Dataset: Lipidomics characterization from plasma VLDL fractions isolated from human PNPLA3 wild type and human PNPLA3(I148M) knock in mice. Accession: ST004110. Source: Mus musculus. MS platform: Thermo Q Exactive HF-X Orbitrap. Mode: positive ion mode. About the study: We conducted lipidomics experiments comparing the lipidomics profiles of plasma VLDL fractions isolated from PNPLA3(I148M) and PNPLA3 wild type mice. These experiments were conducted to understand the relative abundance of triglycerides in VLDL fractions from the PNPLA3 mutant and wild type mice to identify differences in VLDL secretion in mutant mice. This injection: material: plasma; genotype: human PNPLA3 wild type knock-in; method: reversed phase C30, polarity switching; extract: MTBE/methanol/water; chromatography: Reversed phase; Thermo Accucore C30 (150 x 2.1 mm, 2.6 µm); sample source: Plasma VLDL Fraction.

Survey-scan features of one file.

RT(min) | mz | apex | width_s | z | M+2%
14.62 | 251.1253 | 1.2e5 | 6 | - | -
14.63 | 759.6740 | 1.4e5 | 27 | - | -
14.63 | 294.9389 | 1.4e5 | 20 | - | -
14.63 | 494.4765 | 1.2e5 | 6 | - | -
14.63 | 546.2857 | 1.1e5 | 24 | - | -
14.68 | 689.6440 | 1.3e5 | 11 | - | -
14.69 | 256.1907 | 1.1e5 | 33 | - | -
14.71 | 246.2428 | 1.4e5 | 95 | - | -
14.71 | 667.6625 | 1.2e5 | 10 | - | -
14.73 | 625.5772 | 1.6e5 | 13 | - | -
14.73 | 339.2140 | 1.3e5 | 26 | - | -
14.73 | 294.9389 | 1.1e5 | 6 | - | -
14.73 | 476.3069 | 1.1e5 | 11 | - | -
14.73 | 565.4809 | 1.1e5 | 8 | - | -
14.75 | 560.5253 | 2.5e5 | 16 | - | -
14.75 | 231.1351 | 1.4e5 | 73 | - | -
14.75 | 413.3239 | 1.2e5 | 28 | - | -
14.76 | 647.5590 | 3.3e5 | 12 | 1 | -
14.78 | 684.5573 | 3.1e5 | 8 | 1 | -
14.78 | 356.9094 | 1.4e5 | 13 | - | -
14.78 | 216.1457 | 1.1e5 | 11 | - | -
14.81 | 241.0697 | 1.1e5 | 19 | - | -
14.84 | 279.1575 | 1.2e5 | 73 | - | -
14.84 | 309.1673 | 1.1e5 | 15 | - | -
14.85 | 790.5893 | 1.2e5 | 27 | - | -
14.87 | 338.2175 | 1.2e5 | 54 | - | -
14.87 | 848.6194 | 1.1e5 | 5 | - | -
14.87 | 730.6826 | 1.1e5 | 7 | - | -
14.87 | 341.2300 | 1.1e5 | 11 | - | -
14.88 | 366.1395 | 1.5e5 | 140 | - | -
14.88 | 280.1761 | 1.3e5 | 58 | - | -
14.88 | 668.6176 | 1.2e5 | 11 | - | -
14.88 | 723.5161 | 1.2e5 | 15 | - | -
14.88 | 277.2021 | 1.1e5 | 29 | - | -
14.90 | 257.1723 | 1.8e5 | 349 | - | -
14.90 | 550.5394 | 1.7e5 | 191 | - | -
14.90 | 487.3610 | 1.3e5 | 12 | - | -
14.90 | 246.1204 | 1.2e5 | 13 | - | -
14.90 | 239.0803 | 1.2e5 | 25 | - | -
14.90 | 270.1559 | 1.2e5 | 48 | - | -
14.90 | 747.5246 | 1.1e5 | 7 | - | -
14.91 | 744.5546 | 4.8e5 | 9 | 1 | -
14.93 | 251.1254 | 1.2e5 | 29 | - | -
14.94 | 414.2698 | 1.1e5 | 13 | - | -
14.96 | 532.5305 | 1.8e5 | 25 | - | -
14.96 | 241.0957 | 1.1e5 | 26 | - | -
14.96 | 242.1611 | 1.1e5 | 21 | - | -
14.97 | 211.0927 | 1.8e5 | 283 | - | -
14.97 | 275.2774 | 1.2e5 | 23 | - | -
14.97 | 344.0470 | 1.1e5 | 12 | - | -
14.98 | 405.1256 | 1.6e5 | 14 | - | -
15.00 | 257.1360 | 1.5e5 | 156 | - | -
15.00 | 268.1022 | 1.2e5 | 37 | - | -
15.01 | 476.3068 | 1.2e5 | 15 | - | -
15.01 | 248.1868 | 1.1e5 | 26 | - | -
15.03 | 836.6180 | 2.4e5 | 12 | 1 | -
15.03 | 785.2337 | 1.7e5 | 6 | - | -
15.03 | 720.6139 | 1.4e5 | 5 | - | -
15.03 | 787.2318 | 1.3e5 | 4 | - | -
15.03 | 294.2278 | 1.2e5 | 15 | - | -
15.06 | 774.6017 | 2.6e5 | 16 | 1 | -
15.07 | 294.9389 | 1.2e5 | 36 | - | -
15.07 | 834.6072 | 1.2e5 | 8 | - | -
15.09 | 293.2087 | 1.2e5 | 29 | - | -
15.10 | 776.5591 | 2.7e5 | 7 | 1 | -
15.10 | 293.1722 | 1.3e5 | 42 | - | -
15.12 | 214.1802 | 1.4e5 | 130 | - | -
15.15 | 820.6229 | 1.2e5 | 4 | - | -
15.16 | 413.3238 | 1.3e5 | 5 | - | -
15.18 | 800.6169 | 1.3e5 | 12 | - | -
15.18 | 221.1013 | 1.2e5 | 32 | - | -
15.19 | 220.9346 | 1.4e5 | 263 | - | -
15.19 | 302.2338 | 1.2e5 | 31 | - | -
15.19 | 723.5159 | 1.1e5 | 19 | - | -
15.21 | 364.3056 | 1.1e5 | 22 | - | -
15.22 | 660.5572 | 2.3e5 | 7 | - | -
15.22 | 372.2802 | 1.2e5 | 56 | - | -
15.22 | 407.3353 | 1.1e5 | 9 | - | -
15.22 | 331.2091 | 1.1e5 | 31 | - | -
15.24 | 229.1048 | 1.1e5 | 4 | - | -
15.25 | 746.6066 | 3.4e5 | 17 | 1 | -
15.25 | 256.0869 | 1.5e5 | 67 | - | -
15.25 | 281.1600 | 1.3e5 | 20 | - | -
15.25 | 246.1203 | 1.3e5 | 27 | - | -
15.27 | 720.5893 | 1.5e5 | 14 | - | -
15.27 | 356.9094 | 1.3e5 | 45 | - | -
15.28 | 824.6169 | 2.9e5 | 11 | 1 | -
15.30 | 476.3068 | 1.1e5 | 11 | - | -
15.31 | 503.4938 | 1.2e5 | 21 | - | -
15.31 | 302.3053 | 1.1e5 | 19 | - | -
15.31 | 212.1757 | 1.1e5 | 4 | - | -
15.40 | 778.5757 | 3.1e5 | 8 | 1 | -
15.40 | 219.0859 | 1.4e5 | 20 | - | -
15.42 | 226.1299 | 1.5e5 | 150 | - | -
15.42 | 255.1450 | 1.4e5 | 50 | - | -
15.42 | 744.6733 | 1.4e5 | 41 | - | -
15.42 | 714.6595 | 1.3e5 | 8 | - | -
15.42 | 393.3344 | 1.3e5 | 44 | - | -
15.42 | 595.5236 | 1.3e5 | 6 | - | -
15.42 | 668.6183 | 1.2e5 | 9 | - | -
15.42 | 605.5988 | 1.2e5 | 28 | - | -
15.42 | 378.3212 | 1.2e5 | 7 | - | -
15.42 | 335.2555 | 1.1e5 | 10 | - | -
15.43 | 246.2428 | 1.2e5 | 58 | - | -
15.43 | 629.5038 | 1.1e5 | 20 | - | -
15.44 | 340.3323 | 1.3e5 | 22 | - | -
15.44 | 244.1405 | 1.2e5 | 66 | - | -
15.44 | 251.1253 | 1.1e5 | 41 | - | -
15.47 | 405.1257 | 1.4e5 | 33 | - | -
15.47 | 203.1504 | 1.3e5 | 117 | - | -
15.49 | 213.0870 | 2.3e5 | 357 | - | -
15.49 | 752.5601 | 1.5e5 | 6 | - | -
15.49 | 487.3608 | 1.3e5 | 13 | - | -
15.49 | 263.1867 | 1.3e5 | 20 | - | -
15.49 | 321.2398 | 1.2e5 | 13 | - | -
15.50 | 245.1720 | 1.8e5 | 84 | - | -
15.50 | 496.3852 | 1.3e5 | 59 | - | -
15.50 | 207.1493 | 1.1e5 | 13 | - | -
15.52 | 323.2191 | 1.6e5 | 267 | - | -
15.53 | 233.1536 | 1.1e5 | 32 | - | -
15.55 | 796.6222 | 2.0e5 | 14 | - | -
15.55 | 226.0121 | 1.5e5 | 35 | - | -
15.55 | 665.5999 | 1.4e5 | 52 | - | -
15.55 | 241.0697 | 1.2e5 | 72 | - | -
15.55 | 309.1673 | 1.2e5 | 22 | - | -
15.56 | 838.6332 | 1.2e5 | 7 | - | -
15.56 | 282.1176 | 1.1e5 | 42 | - | -
15.58 | 263.1494 | 1.2e5 | 22 | - | -
15.59 | 610.5413 | 2.7e5 | 8 | 1 | -
15.59 | 679.6353 | 1.4e5 | 60 | - | -
15.59 | 295.2128 | 1.3e5 | 84 | - | -
15.59 | 551.2409 | 1.1e5 | 16 | - | -
15.61 | 641.5120 | 2.9e5 | 7 | 1 | -
15.61 | 428.3889 | 1.5e5 | 12 | - | -
15.61 | 521.4546 | 1.3e5 | 13 | - | -
15.61 | 341.2300 | 1.1e5 | 19 | - | -
15.61 | 218.1081 | 1.1e5 | 9 | - | -
15.62 | 430.3643 | 1.1e5 | 51 | - | -
15.65 | 409.1985 | 1.2e5 | 16 | - | -
15.65 | 327.2018 | 1.0e5 | 15 | - | -
15.67 | 785.6536 | 5.6e5 | 10 | - | -
15.67 | 381.3405 | 1.2e5 | 39 | - | -
15.67 | 744.6735 | 1.1e5 | 12 | - | -
15.68 | 1011.9069 | 2.7e5 | 13 | 1 | 53
15.69 | 1033.8891 | 1.7e5 | 15 | 1 | -
15.69 | 487.3609 | 1.3e5 | 8 | - | -
15.69 | 339.2140 | 1.3e5 | 71 | - | -
15.69 | 364.3056 | 1.1e5 | 15 | - | -
15.69 | 605.5987 | 1.1e5 | 11 | - | -
15.71 | 786.6529 | 2.6e5 | 8 | - | -
15.71 | 356.2853 | 1.8e5 | 83 | - | -
15.71 | 274.2015 | 1.7e5 | 271 | - | -
15.71 | 414.2699 | 1.1e5 | 14 | - | -
15.71 | 413.3239 | 1.1e5 | 7 | - | -
15.71 | 747.5664 | 1.1e5 | 17 | - | -
15.71 | 249.1462 | 1.1e5 | 9 | - | -
15.71 | 758.5697 | 1.1e5 | 10 | - | -
15.72 | 331.2091 | 1.2e5 | 24 | - | -
15.72 | 278.1603 | 1.1e5 | 19 | - | -
15.74 | 541.4511 | 1.4e5 | 146 | - | -
15.74 | 229.1047 | 1.2e5 | 32 | - | -
15.77 | 591.5654 | 1.2e5 | 12 | - | -
15.77 | 233.1536 | 1.1e5 | 5 | - | -
15.78 | 252.1448 | 1.7e5 | 380 | - | -
15.78 | 496.3850 | 1.2e5 | 11 | - | -
15.78 | 243.0194 | 1.2e5 | 34 | - | -
15.78 | 578.5704 | 1.2e5 | 17 | - | -
15.80 | 754.5750 | 1.8e5 | 5 | - | -
15.80 | 790.5893 | 1.3e5 | 27 | - | -
15.80 | 772.6225 | 1.3e5 | 8 | - | -
15.81 | 658.6254 | 4.5e5 | 11 | - | -
15.81 | 659.5141 | 1.8e5 | 210 | - | -
15.81 | 294.2278 | 1.1e5 | 11 | - | -
15.83 | 759.6378 | 3.1e5 | 11 | - | -
15.83 | 476.3068 | 1.1e5 | 5 | - | -
15.84 | 621.6296 | 2.2e5 | 11 | - | -
15.84 | 240.1899 | 1.3e5 | 51 | - | -
15.84 | 291.2535 | 1.2e5 | 32 | - | -
15.86 | 641.5984 | 4.1e5 | 11 | 1 | -
15.86 | 760.6336 | 3.4e5 | 6 | 1 | -
15.86 | 659.6297 | 2.4e5 | 10 | - | -
15.86 | 643.6105 | 1.9e5 | 10 | - | -
15.86 | 730.6609 | 1.2e5 | 10 | - | -
15.86 | 770.6905 | 1.2e5 | 25 | - | -
15.87 | 338.2175 | 1.4e5 | 65 | - | -
15.87 | 645.4982 | 1.1e5 | 10 | - | -
15.89 | 632.5827 | 1.6e5 | 9 | - | -
15.89 | 429.3189 | 1.3e5 | 118 | - | -
15.90 | 268.1021 | 1.4e5 | 42 | - | -
15.91 | 393.3336 | 1.4e5 | 56 | - | -
15.91 | 221.1012 | 1.3e5 | 17 | - | -
15.91 | 201.1234 | 1.0e5 | 15 | - | -
15.93 | 223.0700 | 1.6e5 | 43 | - | -
15.93 | 726.6094 | 1.4e5 | 12 | - | -
15.93 | 723.5167 | 1.3e5 | 14 | - | -
15.93 | 744.6737 | 1.2e5 | 18 | - | -
15.93 | 271.1765 | 1.2e5 | 18 | - | -
15.93 | 224.8739 | 1.2e5 | 5 | - | -
15.93 | 409.2550 | 1.2e5 | 6 | - | -
15.94 | 570.5473 | 3.3e5 | 7 | - | -
